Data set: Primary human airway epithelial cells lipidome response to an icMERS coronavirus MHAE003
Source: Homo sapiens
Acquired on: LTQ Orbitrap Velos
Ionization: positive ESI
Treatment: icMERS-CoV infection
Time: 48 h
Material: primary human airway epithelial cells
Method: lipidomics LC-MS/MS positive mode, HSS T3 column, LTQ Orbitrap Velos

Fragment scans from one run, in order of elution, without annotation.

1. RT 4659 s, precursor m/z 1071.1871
1053.3328 / 100
1054.4448 / 60
1011.3700 / 10
1039.5321 / 9
1010.6593 / 8
986.3826 / 8
1055.2330 / 7
1027.5690 / 7
1025.5752 / 7
1035.8153 / 6
938.9390 / 6
773.0809 / 5
1036.5972 / 5
997.3560 / 5
253.2831 / 5
1026.5035 / 4
859.3453 / 4
949.5286 / 4
1031.1638 / 4
1041.5032 / 3
931.2501 / 3
930.1969 / 3
973.3158 / 3
819.0575 / 3
707.0326 / 3
1062.7168 / 3
1013.5637 / 3
763.2025 / 3
830.8756 / 3
899.3129 / 3
322.8180 / 3
577.8035 / 2
883.1051 / 2
1015.3776 / 2
955.4243 / 2
1034.6039 / 2

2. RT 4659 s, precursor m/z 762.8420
356.3887 / 100
184.0733 / 51
762.8466 / 25
185.0769 / 10
186.0777 / 4
338.3772 / 3

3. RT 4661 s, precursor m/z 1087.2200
184.0733 / 100
795.3082 / 6
124.9996 / 6
537.0774 / 5
136.9112 / 5
521.4279 / 5
762.9785 / 5
671.5892 / 5
980.5089 / 5
152.9240 / 4
666.3242 / 4
1018.7774 / 4
274.9307 / 4
335.8612 / 4
871.3684 / 4
181.0880 / 4

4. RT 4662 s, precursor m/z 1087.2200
1070.4044 / 100
1069.4501 / 68
1068.7772 / 54
1002.3022 / 20
1027.4348 / 18
1057.5094 / 13
356.7194 / 13
1028.1499 / 13
1052.3582 / 12
1026.5359 / 9
1025.6519 / 9
963.6117 / 9
983.2017 / 9
746.9001 / 7
613.8535 / 7
805.9542 / 7
596.7941 / 7
765.0707 / 7
567.0226 / 6
859.7412 / 6
887.4943 / 6
1059.3875 / 6
833.3323 / 6
957.1859 / 5
789.0677 / 5
707.8579 / 5
962.9698 / 5
761.0048 / 5
990.3502 / 5
914.1864 / 5
762.7573 / 5
1044.6445 / 5
686.1290 / 5
976.2932 / 5
951.2402 / 5
880.3297 / 5

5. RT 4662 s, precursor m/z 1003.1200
184.0719 / 100
347.6873 / 53
722.9775 / 53
254.7933 / 53
549.0259 / 52
527.9587 / 52
361.8903 / 51
273.0076 / 51
230.2932 / 46
601.4487 / 45
379.1791 / 45
100.1026 / 44
198.9986 / 44
106.9080 / 43
92.9069 / 42
134.9332 / 41
92.1141 / 39

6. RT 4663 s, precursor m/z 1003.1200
985.4150 / 100
986.3546 / 58
984.3894 / 16
961.2753 / 15
943.1464 / 12
944.1564 / 11
887.2500 / 10
780.8220 / 9
885.0211 / 8
905.2797 / 8
762.7092 / 8
906.4137 / 7
958.9958 / 7
933.2340 / 7
893.6912 / 7
917.8301 / 6
647.3718 / 6
815.3981 / 6
945.2673 / 6
968.3705 / 6
841.0454 / 6
634.9663 / 5
723.8485 / 5
901.9991 / 5
963.4912 / 5
846.6405 / 5
680.9030 / 5
581.9969 / 5
720.8872 / 5
650.9757 / 5
480.7732 / 4
821.0433 / 4
766.8210 / 4
844.0101 / 4
973.4017 / 4
967.3422 / 4

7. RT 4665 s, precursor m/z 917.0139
917.0166 / 100
356.3894 / 25
300.3265 / 13
352.3941 / 6
899.0043 / 4
338.3787 / 3
296.3316 / 3
282.3160 / 1
328.3579 / 1

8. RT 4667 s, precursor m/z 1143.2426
1126.5243 / 100
1127.5951 / 63
1084.4564 / 20
1046.5441 / 18
1074.5942 / 11
892.1647 / 10
607.7274 / 10
789.2874 / 8
664.1082 / 7
1088.4216 / 7
909.7163 / 7
782.9385 / 7
1021.1464 / 6
1072.9664 / 6
529.8422 / 6
867.5776 / 5
1080.5061 / 5
751.0728 / 5
961.3024 / 5
1112.5563 / 5
564.0177 / 5
596.0886 / 5
1108.4904 / 5
914.2020 / 5
723.8573 / 5
834.0750 / 5
892.7765 / 5
602.8747 / 4
752.0725 / 4
626.8243 / 4
941.7848 / 4
740.0311 / 4
808.8540 / 4
706.1221 / 4
551.8591 / 4
645.7162 / 4

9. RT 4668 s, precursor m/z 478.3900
459.8459 / 100
418.5034 / 61
443.3781 / 53
419.3454 / 44
469.3440 / 37
352.7799 / 35
434.4794 / 35
433.6819 / 33
436.5344 / 32
441.7489 / 28
416.4001 / 23
462.4134 / 21
361.0713 / 20
357.2735 / 19
432.6518 / 17
401.6513 / 16
393.2902 / 16
366.7161 / 15
379.4620 / 14
165.2021 / 13
362.0222 / 13
438.2705 / 12
315.3542 / 12
233.2549 / 11
435.3495 / 11
417.4803 / 11
422.4333 / 10
457.6868 / 9

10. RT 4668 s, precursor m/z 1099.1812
184.0729 / 100
123.1162 / 80
1055.1898 / 45
1081.2134 / 45
1051.6732 / 43
322.9433 / 41
968.8792 / 39
904.1124 / 39
422.3913 / 39
748.2917 / 35
406.6781 / 34
94.0836 / 34
594.3304 / 34
270.0118 / 30

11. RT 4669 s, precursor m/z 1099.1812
1082.4795 / 100
1081.7021 / 19
1064.5205 / 5
1080.7905 / 5
1083.4863 / 3
1046.4749 / 2

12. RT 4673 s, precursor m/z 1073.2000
1055.4985 / 100
1056.4447 / 86
1054.7749 / 30
1013.2330 / 21
1037.4146 / 10
1014.7970 / 10
358.9274 / 9
976.4076 / 9
929.1954 / 9
1032.4116 / 8
1015.5027 / 8
980.4530 / 7
1016.3459 / 7
1040.6404 / 7
746.9342 / 6
562.6718 / 6
824.8989 / 6
644.9515 / 6
253.9260 / 6
793.9458 / 6
1041.5046 / 5
491.0101 / 5
867.3015 / 5
924.3717 / 5
356.6531 / 5
820.9830 / 5
375.4292 / 5
638.0660 / 5
889.8329 / 5
1042.5269 / 5
625.0264 / 5
964.0977 / 5
1046.2670 / 5
939.2692 / 4
972.9364 / 4
731.2162 / 4

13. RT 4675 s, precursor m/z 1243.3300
1225.5558 / 100
1183.4023 / 41
1226.5073 / 34
1187.4514 / 29
681.8430 / 22
1163.6350 / 20
1190.8273 / 18
1191.8488 / 15
1186.4797 / 15
1121.7732 / 15
666.8025 / 14
909.2841 / 13
639.7757 / 13
1158.4458 / 13
1211.5156 / 12
1167.7319 / 12
654.9340 / 12
653.7258 / 12
694.8674 / 11
1208.4828 / 11
607.9001 / 11
640.9357 / 10
1030.8912 / 10
1075.4180 / 10
728.9347 / 9
920.2017 / 9
1136.8324 / 9
368.7259 / 9
976.3208 / 9
857.8773 / 8
709.1276 / 8
582.1637 / 8
1044.9672 / 8
1144.6293 / 8
877.9722 / 8
834.8947 / 8

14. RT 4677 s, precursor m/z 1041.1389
1041.1425 / 100
171.1497 / 5
837.5541 / 3
187.0850 / 3
874.4047 / 3
651.3628 / 3
573.1877 / 3
166.8751 / 3
860.8279 / 3
406.4790 / 3
497.4785 / 3
706.7912 / 3
638.1244 / 3
844.2010 / 3
595.7728 / 3
240.9027 / 2
141.1140 / 2
198.2239 / 2
260.9828 / 2
613.1790 / 2
156.1527 / 2
156.1593 / 2

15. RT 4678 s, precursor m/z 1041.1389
1023.3934 / 100
1024.4254 / 52
1006.4618 / 22
981.1884 / 13
983.3983 / 12
985.5129 / 8
984.4592 / 6
954.4985 / 5
1025.3273 / 5
1035.4275 / 5
956.9893 / 4
1007.5090 / 4
982.3286 / 4
758.8928 / 4
967.4961 / 4
732.0566 / 3
1015.0502 / 3
814.0923 / 3
717.2689 / 3
1004.5603 / 3
353.3834 / 3
631.9977 / 3
1005.2812 / 3
757.1592 / 3
951.2015 / 3
477.8156 / 3
813.1205 / 3
575.6570 / 3
978.1361 / 3
1009.5621 / 3
833.7864 / 3
480.8518 / 3
955.4318 / 3
943.2880 / 3
996.5573 / 3
907.7704 / 3

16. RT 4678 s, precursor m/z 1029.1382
1029.1334 / 100
184.0737 / 13
852.2962 / 6
399.1497 / 6
166.1114 / 5
864.0323 / 5
354.7749 / 5
420.6634 / 5
144.1486 / 5
132.9278 / 5
229.0918 / 5
181.7896 / 5
163.0349 / 4

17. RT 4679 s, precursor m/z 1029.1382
1011.3345 / 100
1012.3143 / 99
999.2700 / 23
944.4440 / 15
1010.4829 / 14
968.9824 / 12
994.2882 / 10
1018.1683 / 7
971.1411 / 7
940.1324 / 6
897.8601 / 6
967.3187 / 6
941.3569 / 6
970.1349 / 6
997.3690 / 6
972.0321 / 5
986.9812 / 5
928.8978 / 5
634.6753 / 5
993.2389 / 5
764.0697 / 5
505.2590 / 5
985.2010 / 5
1001.3612 / 4
1000.5005 / 4
371.3726 / 4
984.4713 / 4
833.5297 / 4
516.9224 / 4
972.8168 / 4
354.2628 / 4
1009.4092 / 4
899.2743 / 4
951.4841 / 4
533.7934 / 4
866.9991 / 4

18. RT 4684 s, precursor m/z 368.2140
350.4022 / 100
351.4056 / 29
340.6637 / 17
308.1117 / 16
326.3875 / 14
310.2415 / 11
311.3201 / 6
283.2450 / 6
325.3159 / 6
179.2034 / 6
253.2778 / 5
322.6510 / 5
323.6705 / 5
223.2180 / 4
252.2160 / 4
308.7275 / 4
266.3055 / 4
186.1714 / 4
293.3622 / 3
284.2542 / 3
234.9062 / 3
271.2555 / 3

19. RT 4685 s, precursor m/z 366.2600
268.3009 / 100
284.2944 / 87
97.1016 / 83
154.1209 / 67
348.3245 / 58
330.2029 / 58
348.2146 / 51
213.9847 / 50
296.8687 / 50
98.0606 / 48
274.2222 / 47
109.1106 / 43
184.0086 / 39

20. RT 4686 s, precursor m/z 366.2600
348.3180 / 100
349.4048 / 33
306.2594 / 22
307.3553 / 11
321.6614 / 8
309.3763 / 5
323.6678 / 5
225.0740 / 4
265.2910 / 4
269.2411 / 3
281.2828 / 3
240.2730 / 3
209.1496 / 3
357.3770 / 3
207.2532 / 2
295.3680 / 2
277.0225 / 2

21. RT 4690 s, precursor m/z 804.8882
804.8917 / 100
300.3263 / 50
296.3312 / 25
786.8799 / 20
356.3892 / 18
548.6129 / 12
184.0733 / 10
282.3159 / 8
352.3931 / 6
338.3782 / 4
142.1228 / 3
272.2962 / 3
492.5486 / 2
324.3651 / 2
268.2999 / 2
520.5790 / 2
158.1428 / 1
283.2620 / 1
320.8314 / 1
781.6576 / 1
361.4440 / 1
178.7850 / 1
295.1924 / 1
171.1395 / 1
159.1304 / 1
105.0725 / 1
528.2198 / 1

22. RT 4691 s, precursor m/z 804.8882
787.0920 / 100
357.1580 / 55
788.0735 / 32
761.8638 / 15
745.8309 / 11
650.8861 / 11
663.6594 / 8
744.9261 / 8
746.9102 / 7
681.0150 / 7
340.7566 / 7
719.5090 / 6
482.8276 / 6
566.9481 / 5
358.0734 / 5
749.2507 / 5
591.7637 / 4
769.0656 / 4
775.0253 / 4
363.3213 / 4
548.6494 / 4
759.2285 / 4
681.9924 / 4
328.7239 / 4
727.8895 / 3
660.9602 / 3
743.1743 / 3
679.0448 / 3

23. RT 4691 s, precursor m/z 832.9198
832.9225 / 100
300.3262 / 16
338.3781 / 16
184.0733 / 9
814.9111 / 5
356.3897 / 4
328.3581 / 3
272.2955 / 3
296.3317 / 2
282.3153 / 2
324.3629 / 2
745.4742 / 1
744.8309 / 1
352.3943 / 1
268.2990 / 1
702.7795 / 1
660.7475 / 1
254.2838 / 1
747.5094 / 1
576.6480 / 1
310.3507 / 1
185.0753 / 1
101.0588 / 1
284.3341 / 1
708.6487 / 1

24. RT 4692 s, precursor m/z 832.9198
815.1560 / 100
816.1104 / 53
301.1763 / 32
355.2336 / 25
745.0466 / 20
679.0215 / 13
775.1978 / 12
703.0310 / 11
773.7236 / 11
660.9664 / 9
772.9137 / 8
803.1978 / 8
429.4614 / 8
576.9932 / 8
503.3941 / 7
184.2090 / 7
691.8893 / 7
760.5187 / 7
789.3146 / 7
745.7552 / 7
759.0382 / 6
755.8369 / 6
647.8433 / 6
709.0931 / 6
747.9183 / 5
594.9003 / 5
665.0582 / 5
797.2865 / 5
747.0349 / 4

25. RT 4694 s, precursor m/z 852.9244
852.9259 / 100
851.9151 / 19
852.6017 / 1
852.6718 / 1
852.5277 / 1
852.4508 / 1
852.3764 / 1
853.3203 / 1
852.3004 / 1
853.2466 / 1

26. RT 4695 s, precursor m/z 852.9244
579.7306 / 100

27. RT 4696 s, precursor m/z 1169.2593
1151.5405 / 100
1152.4746 / 30
1109.6237 / 13
1095.4330 / 10
1111.7207 / 10
1123.6541 / 10
1128.7411 / 9
973.4238 / 8
1133.5260 / 8
1096.2351 / 8
828.3643 / 8
1056.4525 / 7
1108.6248 / 7
1107.4448 / 7
829.2438 / 7
1134.5571 / 6
1112.4380 / 6
1139.5854 / 6
595.1155 / 6
753.7889 / 6
969.3496 / 6
1125.5126 / 5
1073.2847 / 5
566.5650 / 5
580.6149 / 5
1154.6106 / 5

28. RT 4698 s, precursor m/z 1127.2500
1109.4404 / 100
1097.2620 / 22
1091.4385 / 17
1110.3522 / 15
1042.6969 / 11
1067.2615 / 11
1084.3898 / 9
649.0209 / 9
1092.5465 / 9
788.8561 / 9
1085.4528 / 8
1065.2935 / 6
706.0792 / 6
1007.1428 / 6
1013.4636 / 6
871.2755 / 6
1057.4728 / 6
1068.4315 / 5
924.7084 / 5
1118.2466 / 5
987.0527 / 5
784.9399 / 5
1093.6431 / 5
1112.3944 / 5
779.1366 / 4
761.7224 / 4
732.8667 / 4
790.9860 / 4
564.8577 / 4
955.3589 / 4
1086.5181 / 4
786.3232 / 4
801.9396 / 4
300.3576 / 4
1081.4918 / 4
1070.7919 / 4

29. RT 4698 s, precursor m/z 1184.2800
1162.9961 / 100
106.9061 / 57
585.5668 / 55
816.0873 / 51
94.0484 / 46
239.9855 / 46
443.2814 / 46
332.2722 / 45
365.8792 / 44
1046.1481 / 43
1023.9050 / 43
201.9788 / 42
308.0116 / 39
335.1199 / 38
358.3972 / 38

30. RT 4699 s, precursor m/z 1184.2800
1166.6888 / 100
1167.8562 / 33
1149.6526 / 24
595.8460 / 22
1071.4249 / 18
1154.4884 / 14
1156.6556 / 12
1124.4296 / 11
1068.4667 / 11
694.1110 / 10
1165.5624 / 10
647.8698 / 9
1125.4990 / 8
1060.5405 / 8
1013.3629 / 7
596.7413 / 7
776.9163 / 7
970.2968 / 7
594.8469 / 7
1070.5321 / 7
1057.1296 / 7
1128.6228 / 7
368.3922 / 6
391.8818 / 6
1148.8270 / 6
1099.9421 / 6
1142.5416 / 6
1045.4124 / 6
1133.9487 / 6
916.4204 / 6
677.9476 / 5
1082.6990 / 5
763.9471 / 5
1041.6899 / 5
1110.4313 / 5
1059.6957 / 5

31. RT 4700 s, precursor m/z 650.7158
632.9099 / 100
633.7592 / 16
590.7326 / 5
594.6221 / 4
354.4368 / 4

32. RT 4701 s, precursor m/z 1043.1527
1043.1440 / 100
1025.1437 / 8
184.0712 / 7
298.3080 / 7
1019.3135 / 7
782.7518 / 7
946.6684 / 7
300.2407 / 7
103.0482 / 7
873.9949 / 6
141.0683 / 6
658.8662 / 6
168.0363 / 6
97.0752 / 5

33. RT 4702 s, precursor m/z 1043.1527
1026.5273 / 100
1025.4667 / 100
1024.5571 / 13
1008.5570 / 9
930.1893 / 9
961.0736 / 8
1007.6399 / 8
984.5444 / 7
893.2107 / 7
983.0365 / 7
1000.1635 / 6
975.0127 / 6
1005.7340 / 6
773.1493 / 5
969.2168 / 5
791.4923 / 5
464.8623 / 5
999.2576 / 5
721.2122 / 5
889.1176 / 5
837.9591 / 5
1001.2446 / 5
437.8441 / 5
440.4344 / 5
735.9696 / 4
857.1416 / 4
953.7385 / 4
730.0107 / 4
995.3843 / 4
980.3684 / 4
998.2264 / 4
766.1342 / 4
449.8622 / 4
535.8521 / 4
1023.4437 / 4
786.7360 / 4

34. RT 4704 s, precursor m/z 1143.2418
1125.4941 / 100
1126.6942 / 69
1108.4265 / 16
595.1835 / 13
1112.9059 / 11
891.8927 / 10
1045.7133 / 8
1012.3354 / 8
1025.0626 / 8
1011.1947 / 8
1109.9119 / 7
1087.5737 / 7
820.9929 / 7
843.6138 / 7
466.3683 / 7
1046.4976 / 6
679.8885 / 6
795.0562 / 6
721.9072 / 6
849.1450 / 6
506.7246 / 6
1017.5020 / 6
838.3527 / 6
897.3650 / 6
952.5653 / 6
787.0385 / 5
373.8435 / 5
442.5098 / 5
564.8276 / 5
1107.3309 / 5
680.8015 / 5
595.9723 / 5
809.0308 / 5
1105.7675 / 5
713.7983 / 4
860.7318 / 4

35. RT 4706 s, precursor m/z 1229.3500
1211.6001 / 100
1169.4172 / 34
1212.8206 / 27
1171.6515 / 24
668.9368 / 21
667.8658 / 21
1174.5083 / 17
669.7510 / 16
694.9026 / 15
1158.7845 / 14
1075.3754 / 14
1180.7191 / 12
1170.3882 / 11
1193.4003 / 11
1187.1219 / 10
932.4148 / 10
1172.7192 / 10
742.8271 / 9
1105.4980 / 9
866.0405 / 9
643.8907 / 8
1191.8058 / 8
1137.9015 / 8
624.7202 / 8
931.6449 / 8
1120.5012 / 8
608.9421 / 8
1144.6752 / 8
1159.5226 / 7
1100.7539 / 7
458.7609 / 7
1194.6543 / 7
849.3226 / 7
875.1572 / 7
926.5239 / 7
394.4824 / 6

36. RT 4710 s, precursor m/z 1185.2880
1168.4557 / 100
1169.6068 / 83
1130.1682 / 46
1150.6038 / 19
1156.3202 / 19
1144.5244 / 16
1097.4634 / 16
779.2723 / 15
1151.4541 / 13
1177.2844 / 12
1126.2474 / 12
1142.8549 / 12
948.0803 / 11
1152.5706 / 10
580.8602 / 10
1106.2522 / 10
1145.4945 / 9
1175.6724 / 9
1122.7773 / 9
930.9236 / 9
553.9513 / 8
864.3887 / 8
1084.2271 / 8
930.0861 / 8
951.4747 / 7
522.8278 / 7
1148.3929 / 7
1149.8457 / 7
540.8934 / 7
1099.4724 / 7
608.2266 / 7
1067.2229 / 6
639.4124 / 6
1001.8982 / 6
638.1982 / 6
878.1768 / 6

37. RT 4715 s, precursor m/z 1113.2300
1095.5690 / 100
1055.7098 / 22
1053.4755 / 21
1054.1224 / 21
1049.6331 / 13
1098.1769 / 12
1084.2401 / 10
1072.0355 / 10
1067.9459 / 9
811.7412 / 9
1096.4696 / 9
606.7388 / 9
807.3551 / 9
860.9484 / 8
538.7832 / 8
984.5952 / 8
704.8745 / 8
916.7397 / 8
1077.3423 / 8
764.1906 / 7
652.8265 / 7
1070.0326 / 7
679.9189 / 7
825.1193 / 7
902.9730 / 6
1070.9753 / 6
555.2201 / 6
844.0736 / 6
1094.6777 / 6
718.0375 / 5
913.2916 / 5
650.0612 / 5
734.5101 / 5
574.7579 / 5
770.8468 / 5
1032.1420 / 5

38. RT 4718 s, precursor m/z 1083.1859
1065.3677 / 100
1066.5464 / 75
1025.4141 / 19
1048.5302 / 19
1047.5725 / 19
1041.5621 / 16
1026.4817 / 14
985.4348 / 13
1024.2169 / 13
915.4126 / 9
801.1180 / 8
578.7842 / 7
957.3264 / 7
1023.5193 / 7
964.2279 / 7
1027.4727 / 7
901.2706 / 6
994.2389 / 6
830.3016 / 6
831.1289 / 6
828.5466 / 6
896.9077 / 6
1067.4014 / 5
1040.3348 / 5
686.7855 / 5
969.1675 / 5
744.2035 / 5
808.1190 / 5
622.6949 / 5
1022.0081 / 5
661.1804 / 5
1039.5227 / 4
799.9939 / 4
819.2340 / 4
816.2474 / 4
356.6639 / 4

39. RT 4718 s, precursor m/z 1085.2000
184.0733 / 100
1085.1929 / 70
140.1436 / 8
1067.1881 / 5
169.1708 / 3
1038.7286 / 3
356.3916 / 3
384.3086 / 3
414.4055 / 3
107.9763 / 3
271.8222 / 3
268.0314 / 3
1032.4323 / 3
781.0323 / 2
757.4933 / 2

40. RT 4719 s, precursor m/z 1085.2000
1067.4529 / 100
1068.4045 / 85
1050.4835 / 25
1066.6699 / 17
1025.4869 / 14
1048.8425 / 10
1027.3910 / 10
832.8760 / 10
972.1545 / 10
1076.9131 / 10
879.5721 / 9
1069.2880 / 9
1051.5923 / 8
605.6577 / 7
705.0261 / 7
1001.1481 / 7
537.9601 / 7
1000.5365 / 6
437.1750 / 6
365.6693 / 6
819.8373 / 5
882.0060 / 5
1039.9276 / 5
1029.4591 / 5
1022.3337 / 5
830.2307 / 5
925.2178 / 5
702.6604 / 5
842.2870 / 5
731.0037 / 5
1045.2344 / 5
997.3231 / 5
714.0790 / 5
923.1207 / 5
654.7490 / 5
878.8019 / 5
